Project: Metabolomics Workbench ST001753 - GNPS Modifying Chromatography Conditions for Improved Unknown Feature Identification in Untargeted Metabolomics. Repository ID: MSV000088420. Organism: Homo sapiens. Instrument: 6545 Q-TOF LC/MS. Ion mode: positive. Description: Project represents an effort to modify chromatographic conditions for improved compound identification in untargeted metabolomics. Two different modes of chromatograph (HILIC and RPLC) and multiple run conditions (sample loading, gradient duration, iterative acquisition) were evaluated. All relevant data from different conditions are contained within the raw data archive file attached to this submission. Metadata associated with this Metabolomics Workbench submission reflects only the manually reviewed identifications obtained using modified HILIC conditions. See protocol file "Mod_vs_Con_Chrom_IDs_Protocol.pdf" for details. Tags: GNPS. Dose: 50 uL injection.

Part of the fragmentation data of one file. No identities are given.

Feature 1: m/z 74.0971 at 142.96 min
>70%: m/z 46.0654
30-70%: m/z 44.0498
10-30%: m/z 74.0963

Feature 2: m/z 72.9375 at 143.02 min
>70%: m/z 55.9346, 72.9367
10-30%: m/z 45.0344
<10%: m/z 41.0138, 42.0334, 43.0199, 43.0543, 44.0132, 44.0504, 44.9978, 46.0641

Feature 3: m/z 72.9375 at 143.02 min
>70%: m/z 55.9347, 72.9372
10-30%: m/z 45.0341
<10%: m/z 41.0392, 43.9533, 57.0344, 58.0264

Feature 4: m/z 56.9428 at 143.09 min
>70%: m/z 56.9411
<10%: m/z 41.0396

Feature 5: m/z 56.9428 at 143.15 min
>70%: m/z 56.9423
<10%: m/z 42.0331

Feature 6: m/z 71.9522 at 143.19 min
>70%: m/z 71.9518
10-30%: m/z 42.0348, 44.0496, 57.0576
<10%: m/z 40.7700, 55.0528, 55.9343, 55.9572

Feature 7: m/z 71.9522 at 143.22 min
>70%: m/z 71.9515
30-70%: m/z 42.0339
10-30%: m/z 44.0503, 55.9344, 55.9559
<10%: m/z 40.0147, 55.0537, 56.0482, 57.0584, 70.0646

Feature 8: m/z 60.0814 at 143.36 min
>70%: m/z 44.0501
30-70%: m/z 45.0580
10-30%: m/z 43.0185, 60.0814

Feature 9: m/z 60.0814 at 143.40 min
>70%: m/z 44.0501
30-70%: m/z 45.0579
10-30%: m/z 60.0816
<10%: m/z 43.0177

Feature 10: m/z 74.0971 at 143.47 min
>70%: m/z 46.0656
30-70%: m/z 44.0501
10-30%: m/z 74.0965
<10%: m/z 41.9584, 45.0580

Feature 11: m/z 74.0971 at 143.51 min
>70%: m/z 46.0657
30-70%: m/z 44.0501
10-30%: m/z 74.0965
<10%: m/z 45.0580, 56.9354

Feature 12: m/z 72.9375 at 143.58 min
>70%: m/z 55.9347, 72.9372
10-30%: m/z 45.0336
<10%: m/z 41.0393, 42.0333, 43.0177, 57.0328, 69.9383

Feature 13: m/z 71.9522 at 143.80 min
>70%: m/z 71.9520
10-30%: m/z 42.0336, 44.0499, 55.9563, 70.0647
<10%: m/z 41.0371, 44.1150, 44.1293, 55.9345, 56.0479, 70.1849

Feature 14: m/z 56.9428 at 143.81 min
>70%: m/z 56.9416
<10%: m/z 55.0545

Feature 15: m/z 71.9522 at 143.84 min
>70%: m/z 71.9522
30-70%: m/z 42.0340, 44.0502
10-30%: m/z 55.9343, 56.0494
<10%: m/z 55.9548, 56.9636, 57.0575

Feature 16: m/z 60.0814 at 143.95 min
>70%: m/z 44.0501
30-70%: m/z 45.0577
10-30%: m/z 60.0809
<10%: m/z 42.0350, 43.0181

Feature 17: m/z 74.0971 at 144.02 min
>70%: m/z 46.0657
10-30%: m/z 44.0500, 74.0966
<10%: m/z 45.0575

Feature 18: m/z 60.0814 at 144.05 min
>70%: m/z 44.0500
10-30%: m/z 43.0186, 45.0584, 60.0811

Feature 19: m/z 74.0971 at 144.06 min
>70%: m/z 46.0657
10-30%: m/z 44.0501, 74.0965
<10%: m/z 45.0575

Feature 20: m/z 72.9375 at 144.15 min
>70%: m/z 55.9346, 72.9371
10-30%: m/z 45.0343
<10%: m/z 41.0386, 44.8684, 46.0647

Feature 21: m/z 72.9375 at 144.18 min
>70%: m/z 55.9346, 72.9370
10-30%: m/z 44.0500, 45.0344
<10%: m/z 41.0380, 42.0351, 43.0172, 43.0355, 43.0526

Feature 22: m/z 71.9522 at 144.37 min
>70%: m/z 71.9518
30-70%: m/z 42.0338
10-30%: m/z 44.0498, 55.9571, 56.0494, 57.0565
<10%: m/z 42.0608, 55.9344, 56.3220

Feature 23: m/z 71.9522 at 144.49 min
>70%: m/z 71.9521
10-30%: m/z 44.0501
<10%: m/z 40.1049, 42.0342, 44.0129, 45.0152, 55.9565, 56.0140, 56.0483, 56.9638, 57.0398, 57.0573, 70.0643

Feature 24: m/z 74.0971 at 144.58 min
>70%: m/z 46.0656
30-70%: m/z 44.0501
10-30%: m/z 74.0969
<10%: m/z 45.0574

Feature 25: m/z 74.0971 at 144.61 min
>70%: m/z 46.0657
30-70%: m/z 44.0499
10-30%: m/z 74.0966
<10%: m/z 45.0582

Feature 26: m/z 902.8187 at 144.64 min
>70%: m/z 46.0657
10-30%: m/z 602.5208, 603.5259, 902.8100
<10%: m/z 601.5206, 604.5355, 605.5422

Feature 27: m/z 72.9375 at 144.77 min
>70%: m/z 55.9347, 72.9371
10-30%: m/z 41.0392, 43.0174, 45.0346
<10%: m/z 42.0338, 44.0493, 57.0582, 70.0647

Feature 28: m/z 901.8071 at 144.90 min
>70%: m/z 602.5214
30-70%: m/z 46.0654, 601.5168, 604.5360, 901.8007
10-30%: m/z 603.5329
<10%: m/z 95.0860, 135.1166, 263.2355, 265.2531, 339.2878, 605.5461, 884.7764

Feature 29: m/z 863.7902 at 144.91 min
>70%: m/z 564.5059
30-70%: m/z 563.5031, 578.5213, 590.5208, 604.5362, 863.7878
10-30%: m/z 565.5144, 566.5221, 575.5008, 576.5061, 577.5172, 589.5176, 603.5331
<10%: m/z 69.0718, 313.2762, 579.5240, 591.5239, 618.5446

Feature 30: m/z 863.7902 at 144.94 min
>70%: m/z 564.5050
30-70%: m/z 563.5009, 578.5222, 589.5170, 590.5192, 604.5373, 863.7869
10-30%: m/z 565.5110, 566.5214, 575.5022, 576.5029, 577.5201, 603.5350
<10%: m/z 57.0690, 266.2556, 579.5217, 591.5281, 605.5412

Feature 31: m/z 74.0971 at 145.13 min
>70%: m/z 46.0655
10-30%: m/z 44.0501, 74.0964
<10%: m/z 45.0580

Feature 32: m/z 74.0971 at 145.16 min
>70%: m/z 46.0657
30-70%: m/z 44.0500
10-30%: m/z 74.0964
<10%: m/z 42.0338, 45.0575

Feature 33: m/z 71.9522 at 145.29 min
>70%: m/z 71.9520
10-30%: m/z 42.0345, 44.0498, 55.9571
<10%: m/z 43.0173, 55.9344, 56.0492, 70.0630

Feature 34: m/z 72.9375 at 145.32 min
>70%: m/z 55.9348, 72.9373
10-30%: m/z 45.0338
<10%: m/z 41.0389, 43.0168, 44.0128, 44.9967

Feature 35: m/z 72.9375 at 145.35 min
>70%: m/z 55.9345, 72.9371
10-30%: m/z 45.0340
<10%: m/z 41.0376, 43.0187, 43.0546, 46.0649, 70.2561

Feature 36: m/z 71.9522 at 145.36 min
>70%: m/z 71.9519
10-30%: m/z 42.0339, 44.0501, 55.9575
<10%: m/z 44.3764, 55.0535, 55.9344, 56.9709, 70.0673

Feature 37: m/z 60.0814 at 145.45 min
>70%: m/z 44.0499
30-70%: m/z 45.0581
10-30%: m/z 60.0812

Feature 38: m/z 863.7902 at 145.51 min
>70%: m/z 564.5056
30-70%: m/z 563.5010, 578.5211, 590.5193, 604.5363, 863.7868
10-30%: m/z 565.5126, 577.5168, 589.5156, 603.5305
<10%: m/z 265.2512, 566.5196, 576.5024, 579.5244, 591.5256, 592.5342, 605.5365, 846.7626

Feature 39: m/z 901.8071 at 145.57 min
>70%: m/z 602.5226
30-70%: m/z 601.5181, 604.5369, 901.8031
10-30%: m/z 603.5313
<10%: m/z 46.0653, 263.2371, 605.5399, 884.7768

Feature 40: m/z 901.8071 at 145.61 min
>70%: m/z 602.5219
30-70%: m/z 601.5182, 604.5369, 901.8028
10-30%: m/z 603.5302, 884.7760
<10%: m/z 81.0701, 263.2372, 264.2400, 265.2518, 339.2892, 605.5403

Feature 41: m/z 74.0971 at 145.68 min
>70%: m/z 46.0657
30-70%: m/z 44.0501
10-30%: m/z 74.0966
<10%: m/z 45.0581

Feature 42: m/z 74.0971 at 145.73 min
>70%: m/z 46.0655
30-70%: m/z 44.0499
10-30%: m/z 74.0966
<10%: m/z 42.0348, 45.0576

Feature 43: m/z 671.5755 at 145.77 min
>70%: m/z 671.5720
10-30%: m/z 303.2290
<10%: m/z 97.0998, 133.0986, 139.1410, 149.1328, 161.1313, 206.9121, 219.1735, 243.2052, 261.2509, 303.7074, 304.2260, 369.3510, 597.6084, 654.3738

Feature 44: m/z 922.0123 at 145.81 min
>70%: m/z 922.0080
<10%: m/z 789.9872

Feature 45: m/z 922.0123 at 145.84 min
>70%: m/z 922.0086
<10%: m/z 677.9820

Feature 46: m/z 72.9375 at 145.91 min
>70%: m/z 55.9347, 72.9368
30-70%: m/z 45.0342
<10%: m/z 43.0182, 43.0406, 44.0126, 44.9976

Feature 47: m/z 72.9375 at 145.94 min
>70%: m/z 55.9348, 72.9373
10-30%: m/z 45.0339
<10%: m/z 41.0392, 42.0337, 43.0178, 43.0372, 44.0496, 56.9653

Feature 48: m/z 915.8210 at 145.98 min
>70%: m/z 915.8177
<10%: m/z 46.0654, 85.1001, 264.2373, 265.2520, 493.3828, 500.3084, 548.8298, 569.8417, 593.5286, 601.5246, 602.5185, 604.5343, 755.9943, 776.8039, 816.6285, 897.8961, 909.5200

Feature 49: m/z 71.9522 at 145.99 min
>70%: m/z 71.9518
10-30%: m/z 42.0340
<10%: m/z 40.0807, 43.0539, 44.0494, 55.9337, 55.9574, 56.0494, 56.9634, 57.0570, 57.3469

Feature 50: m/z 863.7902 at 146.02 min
>70%: m/z 564.5046
30-70%: m/z 563.5024, 578.5203, 589.5185, 590.5218, 863.7862
10-30%: m/z 565.5078, 577.5192, 591.5276, 604.5423
<10%: m/z 74.0974, 83.0860, 111.1171, 265.2527, 576.5063, 592.5366, 603.5336, 846.7597

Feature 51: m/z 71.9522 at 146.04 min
>70%: m/z 71.9516
10-30%: m/z 44.0502, 55.9572
<10%: m/z 40.0125, 40.9869, 42.0341, 44.0133, 56.0503, 57.0580, 70.0636

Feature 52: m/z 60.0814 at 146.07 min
>70%: m/z 44.0501
30-70%: m/z 45.0578
10-30%: m/z 60.0812
<10%: m/z 42.0335, 43.0169, 43.0287

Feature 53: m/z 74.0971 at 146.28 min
>70%: m/z 46.0657
10-30%: m/z 44.0499, 74.0962
<10%: m/z 45.0570

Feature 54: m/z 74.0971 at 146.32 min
>70%: m/z 46.0656
10-30%: m/z 44.0498, 74.0965
<10%: m/z 45.0576

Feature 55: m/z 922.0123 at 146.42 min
>70%: m/z 922.0082
<10%: m/z 597.2518

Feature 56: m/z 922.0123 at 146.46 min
>70%: m/z 922.0100
<10%: m/z 789.9866

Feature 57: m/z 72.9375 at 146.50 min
>70%: m/z 55.9345, 72.9368
10-30%: m/z 45.0339
<10%: m/z 41.0377, 42.0336, 43.0187, 56.0494

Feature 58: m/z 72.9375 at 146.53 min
>70%: m/z 55.9348, 72.9373
10-30%: m/z 45.0341
<10%: m/z 43.0188, 44.0487, 56.9643, 57.0568, 58.0420, 58.0651

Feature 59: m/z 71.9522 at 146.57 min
>70%: m/z 71.9518
30-70%: m/z 44.0501
10-30%: m/z 42.0345, 55.9571
<10%: m/z 41.0384, 43.9518

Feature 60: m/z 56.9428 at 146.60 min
>70%: m/z 56.9403
10-30%: m/z 42.0353

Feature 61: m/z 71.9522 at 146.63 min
>70%: m/z 71.9520
30-70%: m/z 44.0500
10-30%: m/z 42.0347, 55.9351
<10%: m/z 55.0537, 55.9571, 56.0493, 57.0569, 70.0663

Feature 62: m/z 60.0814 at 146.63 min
>70%: m/z 44.0499
10-30%: m/z 45.0574
<10%: m/z 43.0181, 43.0282, 60.0813

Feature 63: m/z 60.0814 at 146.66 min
>70%: m/z 44.0502
10-30%: m/z 45.0582, 60.0808
<10%: m/z 43.0190, 43.0282

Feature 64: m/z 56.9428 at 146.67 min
>70%: m/z 56.9425
10-30%: m/z 41.0395

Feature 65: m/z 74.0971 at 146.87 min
>70%: m/z 46.0656
30-70%: m/z 44.0500
10-30%: m/z 74.0963
<10%: m/z 45.0573

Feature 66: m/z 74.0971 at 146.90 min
>70%: m/z 46.0655
30-70%: m/z 44.0499
10-30%: m/z 74.0966
<10%: m/z 45.0573, 56.9350

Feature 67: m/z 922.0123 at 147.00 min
>70%: m/z 922.0083
<10%: m/z 789.9830

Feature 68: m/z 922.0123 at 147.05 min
>70%: m/z 922.0095
<10%: m/z 161.0283

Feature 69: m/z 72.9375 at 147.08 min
>70%: m/z 72.9375
30-70%: m/z 55.9345
10-30%: m/z 45.0337
<10%: m/z 43.0178, 44.0139, 44.9973, 46.0653

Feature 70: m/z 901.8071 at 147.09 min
>70%: m/z 602.5218
30-70%: m/z 601.5182, 603.5315, 604.5370, 901.8022
10-30%: m/z 884.7771
<10%: m/z 263.2372, 265.2514, 339.2884, 605.5392

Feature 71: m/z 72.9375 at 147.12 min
>70%: m/z 72.9373
30-70%: m/z 45.0338, 55.9348
<10%: m/z 41.0389, 43.0171, 44.0505, 44.9986

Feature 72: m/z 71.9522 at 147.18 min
>70%: m/z 71.9523
30-70%: m/z 55.9581
10-30%: m/z 43.0173, 55.9343
<10%: m/z 42.0462, 43.0388, 44.0492, 55.9809, 57.0567, 70.0627

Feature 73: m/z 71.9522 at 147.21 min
>70%: m/z 71.9516
10-30%: m/z 42.0338
<10%: m/z 40.0389, 44.0498, 53.9390, 55.9317, 55.9567, 57.0561

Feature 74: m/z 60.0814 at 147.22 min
>70%: m/z 44.0502
10-30%: m/z 45.0579, 60.0812
<10%: m/z 43.0180
